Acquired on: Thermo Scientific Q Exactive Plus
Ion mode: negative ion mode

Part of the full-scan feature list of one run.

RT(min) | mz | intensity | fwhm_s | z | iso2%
12.25 | 545.2781 | 8.6e4 | 6 | - | -
12.25 | 515.2859 | 8.3e4 | 8 | - | -
12.25 | 399.1845 | 8.1e4 | 6 | - | -
12.26 | 553.2107 | 3.6e5 | 6 | 1 | 39
12.26 | 499.2004 | 2.4e5 | 2 | - | -
12.26 | 377.2333 | 2.1e5 | 4 | - | -
12.26 | 399.2752 | 1.3e5 | 11 | - | -
12.26 | 379.2128 | 8.8e4 | 8 | - | -
12.26 | 773.3252 | 8.6e4 | 6 | - | -
12.26 | 425.2550 | 8.5e4 | 16 | - | -
12.27 | 533.3240 | 6.6e5 | 2 | - | -
12.27 | 878.6267 | 5.3e5 | 3 | - | -
12.27 | 499.2371 | 4.6e5 | 8 | 1 | -
12.27 | 533.2835 | 1.7e5 | 4 | - | -
12.27 | 555.3539 | 1.7e5 | 10 | - | -
12.28 | 637.1561 | 6.5e5 | 3 | 1 | -
12.28 | 360.2757 | 5.2e5 | 2 | 1 | -
12.28 | 285.2072 | 2.6e5 | 3 | - | -
12.28 | 555.3018 | 1.2e5 | 8 | - | -
12.30 | 499.3098 | 9.3e5 | 5 | 1 | -
12.30 | 160.8420 | 2.5e5 | 11 | - | -
12.30 | 257.1760 | 1.8e5 | 4 | - | -
12.30 | 431.1714 | 1.4e5 | 2 | - | -
12.30 | 514.2784 | 1.2e5 | 5 | - | -
12.31 | 557.3150 | 7.7e5 | 5 | 1 | -
12.31 | 132.8679 | 5.4e5 | 18 | - | -
12.31 | 481.3532 | 2.6e5 | 2 | 1 | -
12.31 | 134.8652 | 2.5e5 | 29 | - | -
12.31 | 187.9418 | 2.3e5 | 11 | - | -
12.31 | 507.2964 | 2.0e5 | 14 | - | -
12.31 | 478.1977 | 1.5e5 | 5 | - | -
12.31 | 136.8632 | 1.2e5 | 45 | - | -
12.31 | 515.2670 | 1.1e5 | 3 | - | -
12.31 | 440.2737 | 8.9e4 | 15 | - | -
12.31 | 461.2544 | 8.9e4 | 11 | - | -
12.32 | 571.2944 | 9.2e5 | 3 | 1 | -
12.32 | 537.2157 | 7.8e5 | 3 | 1 | 18
12.32 | 465.3045 | 5.9e5 | 37 | 1 | -
12.32 | 529.2840 | 5.3e5 | 3 | 1 | -
12.32 | 514.3381 | 5.0e5 | 3 | 1 | -
12.32 | 509.3120 | 4.2e5 | 20 | - | -
12.32 | 539.3592 | 4.1e5 | 15 | 1 | -
12.32 | 317.1757 | 4.0e5 | 2 | - | -
12.32 | 821.5786 | 3.7e5 | 3 | 1 | -
12.32 | 537.3252 | 3.6e5 | 6 | - | -
12.32 | 487.3188 | 2.5e5 | 5 | 1 | 33
12.32 | 438.2616 | 2.4e5 | 3 | - | -
12.32 | 537.3436 | 2.1e5 | 15 | 1 | -
12.32 | 311.2228 | 2.0e5 | 3 | - | -
12.32 | 299.0560 | 1.8e5 | 2 | - | -
12.32 | 578.2181 | 1.5e5 | 2 | - | -
12.32 | 527.2599 | 8.5e4 | 4 | - | -
12.34 | 727.1875 | 4.1e5 | 3 | 1 | -
12.34 | 449.3269 | 3.1e5 | 3 | 1 | -
12.34 | 417.2649 | 2.3e5 | 3 | - | -
12.34 | 512.3316 | 2.2e5 | 21 | - | -
12.34 | 353.0829 | 2.0e5 | 4 | - | -
12.34 | 313.2386 | 1.7e5 | 10 | 1 | -
12.34 | 605.2027 | 8.3e4 | 4 | - | -
12.35 | 336.1818 | 6.0e5 | 2 | - | -
12.35 | 571.0854 | 3.8e5 | 3 | 1 | -
12.35 | 535.3097 | 1.8e5 | 6 | 1 | -
12.35 | 521.2582 | 8.8e4 | 6 | - | -
12.37 | 283.0612 | 1.9e5 | 2 | - | -
12.37 | 583.2923 | 1.6e5 | 4 | - | -
12.37 | 214.8802 | 1.2e5 | 14 | - | -
12.37 | 312.1818 | 1.0e5 | 4 | - | -
12.37 | 518.3031 | 8.9e4 | 6 | - | -
12.37 | 164.8361 | 8.4e4 | 9 | - | -
12.38 | 187.8611 | 4.4e5 | 13 | - | -
12.38 | 501.3226 | 1.5e5 | 8 | - | -
12.38 | 540.3000 | 1.4e5 | 2 | 1 | -
12.38 | 467.2475 | 1.2e5 | 5 | 1 | -
12.38 | 141.8680 | 9.1e4 | 9 | - | -
12.38 | 197.8080 | 8.2e4 | 3 | - | -
12.39 | 379.0763 | 5.5e5 | 3 | 1 | -
12.39 | 661.1174 | 3.9e5 | 2 | 1 | -
12.39 | 378.1923 | 1.9e5 | 3 | - | -
12.39 | 693.0547 | 1.8e5 | 2 | - | -
12.39 | 464.0925 | 1.3e5 | 3 | - | -
12.39 | 121.0295 | 1.3e5 | 66 | - | -
12.39 | 442.0718 | 1.1e5 | 3 | - | -
12.40 | 637.1564 | 3.5e5 | 3 | - | -
12.40 | 447.0836 | 3.3e5 | 3 | - | -
12.40 | 429.2317 | 1.2e5 | 3 | - | -
12.40 | 533.3482 | 1.2e5 | 4 | - | -
12.40 | 417.2306 | 1.2e5 | 7 | - | -
12.40 | 487.3430 | 1.1e5 | 4 | - | -
12.40 | 613.3010 | 8.9e4 | 3 | - | -
12.42 | 536.3594 | 3.7e5 | 12 | 1 | -
12.42 | 257.1762 | 3.3e5 | 3 | - | -
12.42 | 1123.4473 | 1.4e5 | 3 | - | -
12.42 | 538.3220 | 1.2e5 | 4 | - | -
12.42 | 695.1616 | 8.3e4 | 3 | - | -
12.42 | 297.1345 | 8.0e4 | 6 | - | -
12.43 | 443.0888 | 9.2e5 | 4 | 1 | -
12.43 | 727.1882 | 4.7e5 | 4 | 1 | -
12.43 | 771.2368 | 3.7e5 | 5 | 1 | -
12.43 | 506.0845 | 3.3e5 | 4 | - | -
12.43 | 859.3168 | 3.0e5 | 3 | - | -
12.43 | 815.2641 | 2.9e5 | 3 | - | -
12.43 | 947.3564 | 2.4e5 | 3 | - | -
12.43 | 511.2743 | 1.9e5 | 4 | 1 | -
12.43 | 991.3842 | 1.8e5 | 3 | - | -
12.43 | 722.1729 | 1.6e5 | 3 | - | -
12.43 | 700.1530 | 1.4e5 | 3 | - | -
12.43 | 528.1053 | 1.4e5 | 4 | - | -
12.43 | 1079.4194 | 1.2e5 | 4 | - | -
12.45 | 513.2897 | 6.1e5 | 4 | 1 | -
12.45 | 549.2894 | 2.3e5 | 4 | 1 | -
12.45 | 903.3456 | 2.3e5 | 4 | - | -
12.45 | 651.1357 | 1.2e5 | 5 | - | -
12.45 | 529.2844 | 1.0e5 | 4 | - | -
12.45 | 535.2918 | 9.6e4 | 3 | - | -
12.46 | 305.1762 | 4.2e5 | 4 | - | -
12.46 | 351.1814 | 2.3e5 | 4 | - | -
12.46 | 191.1080 | 2.1e5 | 4 | - | -
12.46 | 465.3222 | 2.1e5 | 6 | - | -
12.46 | 430.2966 | 1.6e5 | 3 | - | -
12.46 | 355.2969 | 1.4e5 | 3 | - | -
12.46 | 567.3000 | 1.2e5 | 4 | - | -
12.46 | 233.1038 | 1.1e5 | 3 | - | -
12.46 | 511.3102 | 9.5e4 | 10 | - | -
12.48 | 311.2232 | 9.3e5 | 7 | 1 | -
12.48 | 417.0958 | 8.7e5 | 3 | 1 | -
12.48 | 611.3802 | 4.6e5 | 4 | 1 | -
12.48 | 215.1654 | 3.8e5 | 2 | - | -
12.48 | 507.3334 | 2.4e5 | 6 | 1 | -
12.48 | 513.3263 | 1.9e5 | 6 | - | -
12.48 | 449.3270 | 1.7e5 | 3 | 1 | -
12.48 | 499.2375 | 1.1e5 | 5 | - | -
12.49 | 441.2862 | 3.5e5 | 6 | 1 | -
12.49 | 423.2753 | 1.9e5 | 21 | - | -
12.49 | 487.2377 | 1.7e5 | 4 | - | -
12.49 | 507.3691 | 8.3e4 | 2 | - | -
12.50 | 511.3278 | 7.3e5 | 22 | - | -
12.50 | 433.2598 | 2.5e5 | 3 | 1 | -
12.50 | 520.3277 | 1.6e5 | 3 | - | -
12.50 | 463.2704 | 1.6e5 | 25 | 1 | -
12.50 | 565.3381 | 1.5e5 | 4 | 1 | -
12.50 | 554.3485 | 1.1e5 | 2 | - | -
12.50 | 480.2793 | 1.1e5 | 3 | - | -
12.51 | 381.2263 | 3.9e5 | 3 | - | -
12.51 | 395.2441 | 2.7e5 | 3 | 1 | -
12.51 | 413.1635 | 1.2e5 | 3 | - | -
12.51 | 328.2318 | 1.1e5 | 3 | - | -
12.51 | 398.2544 | 8.8e4 | 3 | - | -
12.53 | 447.3118 | 4.8e5 | 4 | 1 | -
12.53 | 493.3175 | 4.5e5 | 28 | 1 | -
12.53 | 457.2574 | 2.9e5 | 2 | 1 | -
12.53 | 327.0877 | 2.8e5 | 3 | - | -
12.53 | 487.3433 | 1.6e5 | 7 | 1 | -
12.53 | 535.3282 | 1.5e5 | 7 | 1 | -
12.53 | 535.2005 | 1.3e5 | 3 | - | -
12.53 | 474.2859 | 1.2e5 | 3 | - | -
12.53 | 593.3700 | 9.8e4 | 5 | 1 | -
12.54 | 485.3125 | 1.5e5 | 8 | - | -
12.54 | 465.2320 | 1.2e5 | 6 | 1 | -
12.54 | 345.2106 | 9.1e4 | 3 | - | -
12.55 | 540.3368 | 2.4e5 | 4 | 1 | -
12.55 | 421.0907 | 1.2e5 | 2 | - | -
12.55 | 315.2544 | 1.1e5 | 3 | - | -
12.56 | 479.2477 | 5.4e5 | 3 | 1 | -
12.56 | 501.3228 | 2.1e5 | 3 | 1 | -
12.56 | 102.9488 | 1.3e5 | 42 | - | -
12.56 | 207.9188 | 9.2e4 | 36 | - | -
12.57 | 447.0838 | 2.0e5 | 4 | - | -
12.57 | 533.3107 | 1.4e5 | 4 | 1 | -
12.57 | 811.4207 | 9.2e4 | 3 | - | -
12.58 | 494.2953 | 1.2e5 | 3 | - | -
12.59 | 443.0887 | 6.8e5 | 5 | 1 | -
12.59 | 459.2733 | 6.6e5 | 3 | 1 | -
12.59 | 507.1016 | 5.2e5 | 2 | 1 | -
12.59 | 499.3103 | 4.7e5 | 5 | 1 | -
12.59 | 481.3539 | 4.3e5 | 3 | 1 | -
12.59 | 415.3180 | 2.7e5 | 3 | - | -
12.59 | 511.0962 | 2.6e5 | 2 | - | -
12.59 | 506.0845 | 2.3e5 | 5 | - | -
12.59 | 570.0969 | 1.8e5 | 2 | - | -
12.59 | 528.1053 | 1.4e5 | 4 | - | -
12.59 | 361.1659 | 1.3e5 | 3 | - | -
12.59 | 543.2999 | 1.2e5 | 5 | 1 | -
12.60 | 425.1184 | 4.5e5 | 3 | - | -
12.60 | 513.2895 | 4.4e5 | 4 | 1 | -
12.60 | 449.2911 | 2.4e5 | 9 | 1 | -
12.60 | 423.2523 | 1.5e5 | 33 | - | -
12.60 | 476.3011 | 1.3e5 | 3 | - | -
12.60 | 525.2168 | 1.2e5 | 3 | 1 | -
12.60 | 468.3051 | 8.2e4 | 7 | - | -
12.61 | 385.0931 | 7.1e5 | 3 | 1 | -
12.61 | 513.3259 | 2.7e5 | 3 | 1 | -
12.61 | 781.5839 | 2.4e5 | 3 | - | -
12.61 | 535.3101 | 2.1e5 | 4 | 1 | -
12.61 | 521.2581 | 1.9e5 | 5 | 1 | -
12.61 | 523.3282 | 1.1e5 | 3 | 1 | -
12.61 | 419.2444 | 1.0e5 | 10 | - | -
12.61 | 421.2960 | 9.8e4 | 3 | - | -
12.62 | 420.2505 | 6.7e5 | 3 | 1 | -
12.62 | 779.5695 | 4.8e5 | 2 | - | -
12.62 | 479.3380 | 4.7e5 | 3 | 1 | -
